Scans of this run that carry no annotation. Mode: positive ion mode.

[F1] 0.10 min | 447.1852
83.0501 ... 869
103.0400 ... 1088
111.0444 ... 3781
127.0761 ... 795
129.0561 ... 1803
155.0700 ... 9999
173.0813 ... 4404
215.0950 ... 2428
217.1070 ... 3464
231.0892 ... 909

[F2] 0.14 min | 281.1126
89.0602 ... 3134
107.0705 ... 2522
147.0552 ... 904
149.0731 ... 483
175.0501 ... 1345
193.0641 ... 563
193.1000 ... 2851
219.0762 ... 9999
220.0794 ... 1362
237.0867 ... 3593

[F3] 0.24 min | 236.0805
155.0702 ... 2854
163.0276 ... 1627
169.9327 ... 1340
183.9120 ... 2098
201.9257 ... 2481
203.9384 ... 1893
213.9224 ... 9999
214.0855 ... 1388
231.9329 ... 1511
236.0803 ... 4709

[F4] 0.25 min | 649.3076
111.0453 ... 1213
155.0723 ... 9999
156.0755 ... 537
173.0835 ... 2353
217.0909 ... 662
217.1068 ... 3066
253.9729 ... 323
389.1869 ... 515
542.0085 ... 342

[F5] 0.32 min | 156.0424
84.9602 ... 475
95.0608 ... 176
100.0760 ... 1017
110.0715 ... 2688
111.0749 ... 140
115.0994 ... 497
125.0026 ... 207
130.0629 ... 1111
132.9690 ... 217
156.0420 ... 9999

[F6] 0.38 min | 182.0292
113.9639 ... 3269
116.9664 ... 1420
130.9819 ... 1715
131.9741 ... 1484
136.0757 ... 787
144.9974 ... 1399
159.0130 ... 9999
159.9691 ... 753
160.0134 ... 1001
172.9522 ... 1193

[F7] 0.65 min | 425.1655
214.0612 ... 211
217.0692 ... 3606
218.0751 ... 218
231.0644 ... 536
231.0850 ... 9999
232.0886 ... 1378

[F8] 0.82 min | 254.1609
89.0611 ... 476
103.0767 ... 274
133.0873 ... 298
149.0711 ... 770
175.0501 ... 311
192.0766 ... 9999
193.0827 ... 1250
209.1031 ... 5942
210.1063 ... 779
213.9260 ... 450

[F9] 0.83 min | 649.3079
111.0453 ... 1649
155.0703 ... 9999
173.0831 ... 2096
209.1515 ... 466
217.1105 ... 2849
247.1241 ... 416
598.9292 ... 457
649.3153 ... 806

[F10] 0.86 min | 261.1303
83.0505 ... 541
84.0450 ... 803
86.0969 ... 2273
111.0442 ... 772
114.0918 ... 680
132.1020 ... 1819
155.0724 ... 4243
156.0757 ... 604
173.0810 ... 1481
261.1306 ... 9999

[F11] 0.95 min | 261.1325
84.0450 ... 909
86.0969 ... 3008
111.0444 ... 608
114.0919 ... 568
132.1020 ... 2013
155.0701 ... 2685
173.0810 ... 975
198.1124 ... 543
244.1218 ... 500
261.1352 ... 9999

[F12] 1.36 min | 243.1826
81.0704 ... 1389
102.0917 ... 9999
111.0455 ... 1033
114.0915 ... 5048
123.1168 ... 3169
155.0723 ... 2820
158.1199 ... 1256
175.0076 ... 978
214.0588 ... 2661
243.1832 ... 3012

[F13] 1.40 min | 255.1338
89.0602 ... 1764
107.0718 ... 1629
121.0776 ... 412
140.0701 ... 423
149.0708 ... 9999
150.0745 ... 933
193.1000 ... 3156
194.1006 ... 485
213.9225 ... 622
250.9427 ... 380

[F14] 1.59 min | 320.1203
79.9361 ... 4612
87.0450 ... 8445
129.0541 ... 4970
158.8628 ... 4193
214.0604 ... 9999
215.0917 ... 5475
232.0714 ... 7049
261.1331 ... 9020
285.0491 ... 4568
303.0984 ... 6064

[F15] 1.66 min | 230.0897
78.9661 ... 919
84.9603 ... 9999
87.0452 ... 1465
102.9716 ... 1497
111.0451 ... 2047
192.9133 ... 7694
201.8949 ... 1098
208.9586 ... 4732
210.9243 ... 9366
214.0614 ... 2193

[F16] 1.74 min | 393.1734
140.0700 ... 352
149.0233 ... 4514
150.0270 ... 2319
151.0293 ... 262
155.0710 ... 558
167.0356 ... 274
173.0828 ... 191
179.1101 ... 170
183.8414 ... 158
393.1725 ... 9999

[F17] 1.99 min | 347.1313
88.0770 ... 470
91.9861 ... 74
94.9830 ... 72
136.0630 ... 128
155.0718 ... 168
187.0597 ... 98
245.1031 ... 77
303.1096 ... 163
347.1308 ... 9999

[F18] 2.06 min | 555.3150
145.0734 ... 1564
146.0786 ... 206
189.0632 ... 642
289.1074 ... 365
289.1217 ... 479
289.1518 ... 9999
290.1551 ... 1908

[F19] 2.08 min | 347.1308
88.0762 ... 1960
155.0710 ... 158
187.0605 ... 211
231.0873 ... 265
245.1030 ... 104
262.1227 ... 607
275.1153 ... 207
289.1295 ... 260
303.1088 ... 65
347.1306 ... 9999

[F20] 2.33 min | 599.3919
84.0817 ... 797
102.0917 ... 9999
123.1172 ... 2096
159.0675 ... 498
202.1084 ... 928
216.1265 ... 2768
298.2051 ... 1125
385.2760 ... 1360
416.2330 ... 476
599.3908 ... 6327

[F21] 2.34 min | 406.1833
155.0701 ... 2492
163.0276 ... 1747
173.0812 ... 1058
251.0799 ... 5053
273.0646 ... 1891
319.1162 ... 4780
320.1176 ... 1100
361.1166 ... 3283
389.1793 ... 2254
406.1837 ... 9999

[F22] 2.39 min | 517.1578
229.0379 ... 267
273.0641 ... 286
301.0591 ... 9999
302.0624 ... 1385
303.0627 ... 208
319.0696 ... 3003
320.0727 ... 457

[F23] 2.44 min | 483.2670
83.0860 ... 2079
121.0760 ... 261
149.0708 ... 1295
167.0813 ... 9999
168.0849 ... 981
193.0969 ... 274
249.1593 ... 1221
250.1625 ... 207

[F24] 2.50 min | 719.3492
284.0999 ... 2334
285.1030 ... 295
371.1683 ... 9999
372.1712 ... 2157

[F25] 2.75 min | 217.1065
83.0496 ... 1543
101.0600 ... 1434
111.0443 ... 6196
129.0546 ... 1940
147.0551 ... 2109
155.0701 ... 9999
156.0734 ... 1094
173.0807 ... 8168
175.0500 ... 2402
217.1068 ... 6699

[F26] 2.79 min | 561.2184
89.0601 ... 2549
107.0705 ... 4921
175.0500 ... 642
193.0969 ... 1970
219.0761 ... 9999
220.0794 ... 1349
237.0866 ... 5727
238.0899 ... 752
281.1126 ... 4189
282.1159 ... 709

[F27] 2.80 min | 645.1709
119.0017 ... 736
145.0170 ... 834
163.0276 ... 6498
181.0382 ... 1531
191.0225 ... 9584
192.0260 ... 568
209.0330 ... 1586
365.0652 ... 9999
366.0684 ... 1706
383.0756 ... 1621

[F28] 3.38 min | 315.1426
101.0600 ... 545
106.0654 ... 655
108.0684 ... 649
123.0917 ... 9999
124.0952 ... 844
149.0708 ... 3645
155.0701 ... 1277
167.0813 ... 6171
168.0851 ... 633
315.1445 ... 573

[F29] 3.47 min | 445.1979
87.0809 ... 1588
89.0602 ... 4951
103.0757 ... 7392
123.0918 ... 9999
131.1067 ... 2466
133.0860 ... 1161
147.1015 ... 2438
149.0709 ... 3891
271.1549 ... 892
297.1343 ... 1028

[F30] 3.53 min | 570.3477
89.0602 ... 3530
111.0443 ... 2084
133.0859 ... 1733
155.0701 ... 9999
156.0734 ... 2002
173.0807 ... 5673
217.1068 ... 2536
261.1329 ... 2771
305.1591 ... 1179
570.3475 ... 3296

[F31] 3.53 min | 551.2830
550.2794 ... 222
551.2827 ... 9999

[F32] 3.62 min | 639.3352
331.1267 ... 114
639.3351 ... 9999

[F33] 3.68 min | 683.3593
682.3587 ... 336
683.3608 ... 9999

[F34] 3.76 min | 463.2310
123.0918 ... 782
124.0951 ... 71
149.0709 ... 258
155.0700 ... 71
167.0817 ... 91
219.0761 ... 73
268.0831 ... 337
271.1544 ... 98
349.1358 ... 62
463.2300 ... 9999

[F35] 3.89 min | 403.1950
83.0497 ... 893
89.0602 ... 1092
103.0757 ... 911
111.0443 ... 1578
132.0549 ... 976
133.0859 ... 633
155.0702 ... 9999
156.0735 ... 974
187.0964 ... 2098
403.1996 ... 1053

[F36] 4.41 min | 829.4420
89.0602 ... 3027
111.0443 ... 1715
133.0859 ... 1544
137.0596 ... 825
155.0701 ... 9999
156.0734 ... 853
173.0807 ... 3642
217.1068 ... 2690
261.1329 ... 1504
389.1801 ... 926

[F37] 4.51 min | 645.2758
111.0443 ... 2524
149.0708 ... 5615
155.0701 ... 9999
173.0808 ... 2795
193.0970 ... 4785
217.1068 ... 5219
219.0761 ... 7714
259.1074 ... 2315
281.1127 ... 1940
365.1702 ... 5000

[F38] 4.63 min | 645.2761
111.0442 ... 2946
149.0708 ... 6796
155.0701 ... 9999
173.0807 ... 3576
193.0970 ... 5136
217.1068 ... 7236
219.0761 ... 8734
259.1073 ... 3357
281.1127 ... 2270
365.1701 ... 5156

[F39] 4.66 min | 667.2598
89.0611 ... 532
103.0757 ... 904
111.0444 ... 377
155.0701 ... 2182
173.0808 ... 861
217.1069 ... 1061
219.0762 ... 1190
225.0427 ... 792
389.1811 ... 419
667.2582 ... 9999

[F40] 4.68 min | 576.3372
83.0861 ... 605
103.0757 ... 541
123.0918 ... 1326
149.0709 ... 1435
167.0814 ... 9999
168.0850 ... 906
315.1447 ... 542
359.1345 ... 4563
360.1379 ... 1143
441.2126 ... 1597

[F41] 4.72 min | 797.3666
111.0443 ... 2003
155.0701 ... 9999
156.0758 ... 1396
173.0808 ... 2907
193.0971 ... 1427
217.1068 ... 2468
231.1128 ... 1077
259.1074 ... 4069
303.1333 ... 996
797.3679 ... 1232

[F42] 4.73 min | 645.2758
111.0442 ... 3193
149.0708 ... 7353
155.0701 ... 9999
173.0807 ... 4733
193.0970 ... 5336
217.1068 ... 8153
219.0761 ... 9594
259.1073 ... 4316
323.1133 ... 2361
365.1702 ... 4267

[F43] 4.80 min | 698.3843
89.0602 ... 2157
111.0443 ... 3181
155.0701 ... 9999
173.0806 ... 5766
187.0992 ... 2280
217.1104 ... 3313
261.1331 ... 1627
342.1149 ... 2097
376.1329 ... 4055
433.2058 ... 2159

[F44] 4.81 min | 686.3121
111.0443 ... 1648
155.0701 ... 9999
173.0807 ... 4055
217.1068 ... 4694
219.0761 ... 7255
261.1329 ... 2267
281.1127 ... 1244
389.1800 ... 2683
433.2065 ... 1306
669.2859 ... 1874

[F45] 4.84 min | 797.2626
155.0702 ... 618
163.0277 ... 944
251.0798 ... 8900
252.0832 ... 835
273.0640 ... 2221
317.0902 ... 652
361.1165 ... 9999
362.1198 ... 1763
471.1531 ... 2367
472.1564 ... 691

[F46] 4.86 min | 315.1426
83.0497 ... 790
99.0444 ... 3081
101.0601 ... 526
111.0442 ... 794
113.0600 ... 352
127.0754 ... 732
155.0702 ... 9999
156.0734 ... 771
271.1173 ... 310
315.1436 ... 1581

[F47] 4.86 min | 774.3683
111.0443 ... 1698
155.0701 ... 9999
173.0807 ... 3589
217.1069 ... 3789
219.0762 ... 5815
261.1331 ... 3081
281.1133 ... 1142
418.1630 ... 975
433.2054 ... 1267
477.2328 ... 1462

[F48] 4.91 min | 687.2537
101.0612 ... 71
111.0456 ... 69
155.0701 ... 377
173.0831 ... 125
217.1072 ... 159
219.0802 ... 104
251.0807 ... 125
273.0643 ... 106
361.1228 ... 74
687.2620 ... 9999

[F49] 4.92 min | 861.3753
111.0443 ... 2157
149.0709 ... 3877
155.0701 ... 9999
173.0807 ... 3012
193.0970 ... 3012
217.1068 ... 3620
219.0761 ... 4404
259.1073 ... 3520
365.1702 ... 2350
433.2063 ... 1296

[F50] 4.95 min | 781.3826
83.0497 ... 746
89.0602 ... 723
111.0443 ... 1726
155.0701 ... 9999
156.0735 ... 876
173.0808 ... 3376
217.1068 ... 2600
261.1329 ... 688
389.1799 ... 543
433.2064 ... 558

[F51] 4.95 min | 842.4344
89.0602 ... 911
111.0443 ... 1670
155.0701 ... 9999
156.0735 ... 863
173.0807 ... 3576
217.1068 ... 2822
261.1329 ... 855
389.1801 ... 622
433.2065 ... 636
825.4102 ... 707

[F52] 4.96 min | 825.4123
83.0496 ... 774
89.0601 ... 945
111.0443 ... 1721
127.0753 ... 516
155.0701 ... 9999
156.0734 ... 865
173.0807 ... 3278
217.1068 ... 2597
261.1328 ... 742
389.1801 ... 519

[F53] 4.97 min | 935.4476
155.0724 ... 131
156.0754 ... 54
173.0837 ... 63
719.3541 ... 55
935.4450 ... 9999

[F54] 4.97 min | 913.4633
83.0497 ... 748
89.0602 ... 1527
111.0443 ... 1803
133.0859 ... 709
155.0701 ... 9999
156.0734 ... 872
173.0807 ... 3432
217.1068 ... 2739
261.1329 ... 972
433.2066 ... 673

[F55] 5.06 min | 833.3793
83.0497 ... 1093
111.0443 ... 4858
129.0546 ... 1529
155.0701 ... 9999
156.0734 ... 889
173.0807 ... 4213
217.1068 ... 3515
229.1067 ... 1367
433.2065 ... 1000
833.3779 ... 1699

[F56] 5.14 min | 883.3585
111.0445 ... 353
155.0723 ... 2114
173.0811 ... 767
217.1104 ... 765
219.0798 ... 437
389.1868 ... 207
433.2059 ... 283
709.3323 ... 203
735.3081 ... 213
883.3567 ... 9999

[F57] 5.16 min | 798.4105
111.0443 ... 1577
155.0701 ... 9999
156.0735 ... 920
173.0807 ... 3061
217.1068 ... 2754
261.1330 ... 1301
389.1798 ... 633
433.2061 ... 1461
649.3066 ... 723
693.3320 ... 1227

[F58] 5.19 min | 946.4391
111.0442 ... 1816
155.0701 ... 9999
156.0734 ... 875
173.0807 ... 3095
217.1068 ... 4035
219.0761 ... 4570
261.1329 ... 932
281.1126 ... 749
433.2062 ... 1947
649.3059 ... 814

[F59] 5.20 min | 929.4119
83.0496 ... 648
111.0443 ... 1832
155.0701 ... 9999
156.0734 ... 807
173.0807 ... 2939
217.1068 ... 3601
219.0761 ... 4184
261.1328 ... 767
281.1128 ... 577
433.2064 ... 1522

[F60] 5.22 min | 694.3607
83.0497 ... 707
111.0443 ... 1627
155.0702 ... 9999
156.0735 ... 1165
173.0808 ... 2842
217.1068 ... 3276
261.1327 ... 484
649.3058 ... 3257
650.3084 ... 728
694.3621 ... 676

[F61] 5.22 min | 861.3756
111.0443 ... 2641
149.0708 ... 4043
155.0701 ... 9999
173.0807 ... 3149
193.0970 ... 3193
217.1068 ... 4184
219.0761 ... 4555
259.1074 ... 3947
365.1701 ... 2702
433.2061 ... 1715

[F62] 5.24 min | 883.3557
111.0446 ... 577
149.0725 ... 241
155.0702 ... 3366
173.0810 ... 1122
217.1105 ... 1198
219.0762 ... 1406
261.1378 ... 246
389.1803 ... 481
433.2159 ... 405
883.3571 ... 9999

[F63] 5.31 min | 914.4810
89.0601 ... 1312
111.0442 ... 2605
129.0546 ... 1189
155.0701 ... 9999
156.0734 ... 752
173.0807 ... 5068
187.0963 ... 1149
217.1068 ... 2859
261.1329 ... 906
433.2061 ... 992

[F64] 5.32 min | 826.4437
89.0602 ... 1291
111.0443 ... 2766
129.0547 ... 1130
155.0702 ... 9999
156.0735 ... 1060
173.0808 ... 5790
217.1070 ... 3215
227.1277 ... 896
261.1331 ... 912
809.4152 ... 892

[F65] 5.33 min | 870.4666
89.0602 ... 1605
111.0443 ... 2624
129.0547 ... 1113
133.0859 ... 814
155.0702 ... 9999
156.0736 ... 901
173.0808 ... 6362
217.1068 ... 3237
227.1277 ... 823
261.1330 ... 1114

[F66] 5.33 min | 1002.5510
89.0602 ... 1703
111.0443 ... 2812
123.0806 ... 2147
155.0702 ... 9999
173.0808 ... 6225
192.0766 ... 2328
217.1070 ... 3264
268.2636 ... 1824
314.1493 ... 1256
633.3106 ... 1825

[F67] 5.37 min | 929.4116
111.0443 ... 2027
155.0701 ... 9999
156.0734 ... 850
173.0807 ... 2859
217.1068 ... 3825
219.0761 ... 4628
261.1329 ... 824
281.1127 ... 704
325.1388 ... 650
433.2063 ... 1636

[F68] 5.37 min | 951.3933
155.0703 ... 119
219.0792 ... 51
486.1899 ... 51
543.2484 ... 50
759.3533 ... 67
777.3643 ... 62
778.3720 ... 55
907.4016 ... 172
908.4080 ... 103
951.3931 ... 9999

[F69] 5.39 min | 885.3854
83.0497 ... 675
111.0443 ... 1753
155.0701 ... 9999
156.0734 ... 881
173.0807 ... 3296
217.1068 ... 3652
219.0762 ... 4355
261.1329 ... 1006
389.1801 ... 1091
433.2064 ... 1119

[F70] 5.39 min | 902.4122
111.0443 ... 1676
155.0701 ... 9999
156.0734 ... 946
173.0807 ... 3545
217.1068 ... 4050
219.0761 ... 5205
261.1329 ... 1139
281.1126 ... 791
389.1800 ... 1274
433.2064 ... 1457

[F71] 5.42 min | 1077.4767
111.0443 ... 2176
149.0708 ... 2981
155.0701 ... 9999
173.0808 ... 2934
193.0970 ... 2331
217.1068 ... 3352
219.0762 ... 3540
259.1075 ... 3112
365.1704 ... 1712
433.2060 ... 1064

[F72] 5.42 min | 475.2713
111.0442 ... 621
123.0823 ... 3769
123.0933 ... 9999
124.0966 ... 754
149.0709 ... 2182
155.0702 ... 2381
173.0809 ... 612
271.1439 ... 848
297.1309 ... 729
475.2699 ... 587

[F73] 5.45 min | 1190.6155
83.0496 ... 714
89.0601 ... 1182
111.0442 ... 1669
137.0596 ... 655
155.0700 ... 9999
156.0733 ... 813
173.0807 ... 3149
199.0962 ... 568
217.1067 ... 2357
261.1328 ... 815

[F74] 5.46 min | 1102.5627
83.0496 ... 671
89.0601 ... 865
111.0443 ... 1681
137.0596 ... 533
155.0701 ... 9999
156.0733 ... 802
173.0807 ... 3174
217.1067 ... 2401
261.1329 ... 709
389.1798 ... 552

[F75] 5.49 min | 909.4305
83.0497 ... 627
111.0443 ... 1571
127.0754 ... 433
155.0701 ... 9999
156.0734 ... 840
173.0808 ... 2439
217.1068 ... 2170
261.1329 ... 527
389.1801 ... 472
433.2066 ... 572

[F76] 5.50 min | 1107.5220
111.0453 ... 97
155.0702 ... 665
156.0749 ... 81
173.0836 ... 187
200.2372 ... 349
217.1093 ... 62
242.2834 ... 505
459.2279 ... 53
675.3210 ... 50
1107.5177 ... 9999

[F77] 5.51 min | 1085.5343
83.0496 ... 832
89.0601 ... 698
111.0443 ... 2055
129.0546 ... 657
155.0701 ... 9999
156.0734 ... 889
173.0807 ... 3274
217.1068 ... 2541
261.1327 ... 619
433.2065 ... 701

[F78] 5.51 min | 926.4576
83.0496 ... 599
111.0442 ... 1571
155.0701 ... 9999
156.0734 ... 881
173.0807 ... 2483
217.1068 ... 2182
261.1329 ... 509
433.2061 ... 556
909.4310 ... 855
910.4341 ... 513

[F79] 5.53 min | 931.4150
111.0456 ... 200
129.0558 ... 80
155.0702 ... 958
156.0759 ... 154
173.0808 ... 303
217.1072 ... 233
218.1139 ... 107
219.0762 ... 199
452.1859 ... 85
931.4133 ... 9999

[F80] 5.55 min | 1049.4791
83.0497 ... 974
111.0443 ... 3842
129.0547 ... 1199
155.0701 ... 9999
156.0735 ... 820
173.0807 ... 3637
217.1068 ... 2751
229.1068 ... 974
389.1802 ... 662
433.2064 ... 746

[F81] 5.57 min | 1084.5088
83.0497 ... 836
111.0443 ... 3220
129.0547 ... 1194
155.0702 ... 9999
156.0737 ... 839
173.0808 ... 4187
185.0807 ... 1467
217.1068 ... 3134
401.1802 ... 1931
433.2066 ... 1485

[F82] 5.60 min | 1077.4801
111.0443 ... 2395
149.0709 ... 3032
155.0701 ... 9999
173.0807 ... 2702
193.0970 ... 2467
217.1069 ... 2795
219.0762 ... 3274
259.1074 ... 3127
365.1701 ... 1867
433.2067 ... 927

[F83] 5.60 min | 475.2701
106.0654 ... 371
108.0684 ... 524
123.0810 ... 1501
123.0917 ... 9999
124.0951 ... 790
149.0709 ... 1399
155.0701 ... 415
271.1436 ... 801
475.2685 ... 314

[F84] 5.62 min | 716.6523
89.0602 ... 1849
103.0758 ... 3901
111.0444 ... 3249
133.0876 ... 1063
149.0711 ... 1979
155.0702 ... 9999
173.0807 ... 2893
193.1002 ... 1078
217.1103 ... 2436
219.0763 ... 1997

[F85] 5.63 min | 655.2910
103.0756 ... 918
111.0443 ... 673
155.0701 ... 2910
173.0809 ... 1026
217.1104 ... 726
219.0797 ... 574
270.3150 ... 5424
271.3185 ... 5561
272.3218 ... 857
655.2927 ... 9999

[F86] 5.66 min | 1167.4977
77.0463 ... 243
78.8725 ... 213
81.0443 ... 215
155.0727 ... 1097
1167.4933 ... 9999

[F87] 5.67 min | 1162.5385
111.0443 ... 1747
155.0702 ... 9999
156.0735 ... 875
173.0809 ... 2483
217.1069 ... 3376
219.0763 ... 3901
261.1330 ... 770
389.1794 ... 586
433.2065 ... 1511
649.3069 ... 734

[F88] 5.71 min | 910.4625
83.0497 ... 677
111.0456 ... 1732
155.0701 ... 9999
156.0757 ... 738
173.0807 ... 2744
217.1070 ... 2531
389.1801 ... 547
433.2056 ... 751
865.4039 ... 1440
866.4084 ... 579

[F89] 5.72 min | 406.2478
85.0653 ... 470
111.0442 ... 587
129.0910 ... 5117
155.0701 ... 9999
156.0735 ... 1004
173.0807 ... 954
217.1068 ... 1166
345.1904 ... 4145
346.1939 ... 1005
389.1802 ... 1815

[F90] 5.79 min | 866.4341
83.0497 ... 676
111.0443 ... 2247
129.0546 ... 677
155.0701 ... 9999
156.0734 ... 1002
173.0807 ... 4089
217.1068 ... 2807
389.1801 ... 796
849.4106 ... 945
850.4134 ... 573

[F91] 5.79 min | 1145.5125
83.0497 ... 685
111.0443 ... 1869
155.0701 ... 9999
156.0734 ... 773
173.0808 ... 2683
217.1069 ... 3029
219.0762 ... 3835
261.1329 ... 636
433.2065 ... 1207
649.3057 ... 510

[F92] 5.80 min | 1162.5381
83.0497 ... 627
111.0443 ... 1804
155.0701 ... 9999
156.0735 ... 823
173.0808 ... 2619
217.1069 ... 3105
219.0762 ... 3891
261.1330 ... 779
433.2065 ... 1315
649.3056 ... 622

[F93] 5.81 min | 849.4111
83.0497 ... 873
101.0600 ... 537
111.0443 ... 2697
129.0546 ... 712
155.0701 ... 9999
156.0734 ... 830
173.0807 ... 4121
217.1068 ... 2485
389.1801 ... 898
849.4105 ... 515

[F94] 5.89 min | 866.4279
83.0497 ... 683
111.0443 ... 1720
129.0546 ... 519
155.0701 ... 9999
156.0734 ... 1183
173.0807 ... 2827
217.1068 ... 2381
389.1799 ... 599
433.2068 ... 565
849.4105 ... 457

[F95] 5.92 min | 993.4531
83.0497 ... 804
111.0443 ... 1776
127.0754 ... 423
129.0546 ... 502
155.0701 ... 9999
156.0734 ... 832
173.0807 ... 3982
174.0840 ... 371
217.1068 ... 2461
389.1800 ... 886

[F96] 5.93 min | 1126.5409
83.0497 ... 754
111.0443 ... 1511
127.0754 ... 497
129.0547 ... 388
155.0701 ... 9999
156.0734 ... 1021
173.0807 ... 2293
217.1068 ... 1947
261.1330 ... 398
433.2063 ... 461

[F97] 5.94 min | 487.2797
123.0806 ... 9999
124.0838 ... 871
155.0701 ... 599
175.0501 ... 1247
193.0607 ... 4626
297.1230 ... 1052
315.1335 ... 3186
316.1362 ... 684
411.2274 ... 3691
412.2305 ... 1072

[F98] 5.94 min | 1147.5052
83.0503 ... 303
111.0456 ... 1188
155.0702 ... 4824
156.0757 ... 1114
173.0813 ... 1586
217.1105 ... 922
219.0798 ... 947
418.1350 ... 276
947.0269 ... 246
1147.5126 ... 9999

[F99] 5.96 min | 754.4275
89.0602 ... 1307
103.0757 ... 9999
111.0443 ... 1062
147.1015 ... 2700
155.0702 ... 5385
173.0809 ... 1549
195.0503 ... 2822
217.1070 ... 1433
221.0658 ... 927
225.0427 ... 1271

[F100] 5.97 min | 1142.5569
83.0497 ... 669
111.0443 ... 1715
129.0546 ... 474
155.0702 ... 9999
156.0736 ... 770
173.0807 ... 2549
217.1068 ... 2284
261.1330 ... 474
389.1812 ... 452
433.2072 ... 623

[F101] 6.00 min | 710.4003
89.0611 ... 993
103.0757 ... 9999
147.0471 ... 960
147.1015 ... 2737
155.0702 ... 2697
173.0808 ... 911
195.0502 ... 2153
217.1069 ... 793
225.0428 ... 842
237.0830 ... 768

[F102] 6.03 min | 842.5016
89.0602 ... 5585
103.0757 ... 9096
133.0860 ... 4438
147.1015 ... 3596
155.0701 ... 1350
177.1120 ... 1377
219.0762 ... 2383
397.2119 ... 9999
398.2150 ... 2922
473.2954 ... 1573

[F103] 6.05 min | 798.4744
89.0602 ... 5742
103.0757 ... 9999
133.0859 ... 4502
147.1014 ... 3845
155.0701 ... 1050
177.1119 ... 1324
219.0762 ... 1905
397.2117 ... 9486
398.2150 ... 2734
429.2689 ... 2231

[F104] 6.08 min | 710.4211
89.0602 ... 4743
103.0757 ... 9999
133.0860 ... 3838
147.1015 ... 4072
155.0702 ... 1806
177.1121 ... 1189
219.0762 ... 1514
341.2166 ... 4636
397.2119 ... 7060
398.2152 ... 2085

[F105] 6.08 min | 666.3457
89.0602 ... 1088
103.0757 ... 5561
111.0444 ... 1516
147.1015 ... 1527
155.0702 ... 9999
156.0736 ... 937
173.0809 ... 2639
217.1069 ... 3083
649.3060 ... 3391
650.3093 ... 1385

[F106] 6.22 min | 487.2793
89.0602 ... 528
103.0757 ... 1229
123.0806 ... 9999
124.0840 ... 850
175.0502 ... 858
193.0607 ... 3999
297.1232 ... 1517
315.1336 ... 2269
411.2275 ... 3667
412.2304 ... 1254

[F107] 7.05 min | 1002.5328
89.0602 ... 1044
103.0757 ... 9999
147.1014 ... 2027
155.0702 ... 975
268.9778 ... 711
283.0299 ... 2304
285.0091 ... 3425
286.0099 ... 706
297.0455 ... 9926
298.0462 ... 2683

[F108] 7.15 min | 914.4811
89.0601 ... 758
103.0757 ... 8715
147.1014 ... 1617
155.0701 ... 1853
283.0299 ... 1963
285.0093 ... 2179
297.0456 ... 9999
298.0461 ... 2741
299.0432 ... 793
301.0403 ... 573

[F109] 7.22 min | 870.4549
89.0601 ... 713
103.0756 ... 7748
147.1014 ... 1556
268.9778 ... 499
283.0299 ... 1712
285.0091 ... 1861
297.0455 ... 9999
298.0461 ... 2763
299.0424 ... 795
301.0400 ... 478

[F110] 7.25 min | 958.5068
89.0601 ... 814
103.0757 ... 8661
147.1014 ... 1792
155.0702 ... 1492
283.0301 ... 2182
285.0092 ... 2685
286.0098 ... 765
297.0456 ... 9999
298.0462 ... 2685
299.0430 ... 674

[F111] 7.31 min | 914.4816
89.0602 ... 757
103.0756 ... 8300
147.0470 ... 568
147.1014 ... 1697
283.0298 ... 1980
285.0093 ... 2394
297.0455 ... 9999
298.0462 ... 2839
299.0437 ... 648
301.0405 ... 561

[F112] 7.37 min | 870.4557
103.0757 ... 8495
147.0470 ... 597
147.1015 ... 1916
155.0702 ... 1562
283.0301 ... 1788
285.0089 ... 1908
297.0457 ... 9999
298.0463 ... 2802
299.0428 ... 845
301.0408 ... 588

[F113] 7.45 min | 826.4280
89.0601 ... 724
103.0757 ... 9032
147.0471 ... 527
147.1014 ... 1784
283.0300 ... 1750
285.0093 ... 1642
297.0457 ... 9999
298.0463 ... 2754
299.0430 ... 806
301.0403 ... 524

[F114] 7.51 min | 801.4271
91.0579 ... 102
95.0164 ... 116
103.0757 ... 1555
104.0801 ... 82
133.0858 ... 132
147.0471 ... 111
147.1034 ... 341
155.0702 ... 97
359.0279 ... 92
801.4266 ... 9999

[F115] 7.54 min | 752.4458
89.0601 ... 1214
103.0757 ... 9999
133.0859 ... 649
147.0471 ... 1122
147.1014 ... 2632
207.0864 ... 513
221.0839 ... 799
239.0946 ... 3457
240.0953 ... 772
752.4449 ... 755

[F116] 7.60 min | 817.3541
89.0602 ... 937
95.0162 ... 449
103.0757 ... 6035
133.0859 ... 495
147.0470 ... 547
147.1015 ... 1247
301.0598 ... 463
302.0594 ... 398
303.0569 ... 589
817.3660 ... 9999

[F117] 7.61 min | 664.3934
89.0601 ... 814
103.0756 ... 9999
147.0470 ... 1237
147.1014 ... 2539
207.0865 ... 657
221.0838 ... 589
239.0945 ... 2489
240.0953 ... 563
251.1125 ... 554
664.3937 ... 698

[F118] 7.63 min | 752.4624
89.0602 ... 1938
103.0757 ... 9999
104.0789 ... 641
133.0859 ... 1139
147.0470 ... 846
147.1014 ... 2666
239.0946 ... 2510
299.0612 ... 4384
300.0619 ... 3786
301.0589 ... 2590

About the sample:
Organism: Homo sapiens
Acquired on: Q Exactive
Preparation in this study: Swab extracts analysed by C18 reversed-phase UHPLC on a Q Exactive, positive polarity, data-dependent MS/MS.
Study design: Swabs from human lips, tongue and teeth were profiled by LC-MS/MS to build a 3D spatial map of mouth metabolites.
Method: C18 RP-UHPLC, Q Exactive, positive mode
Material: mouth swab
Project: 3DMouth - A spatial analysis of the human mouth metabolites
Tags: Human, Swab, Mouth, Teeth
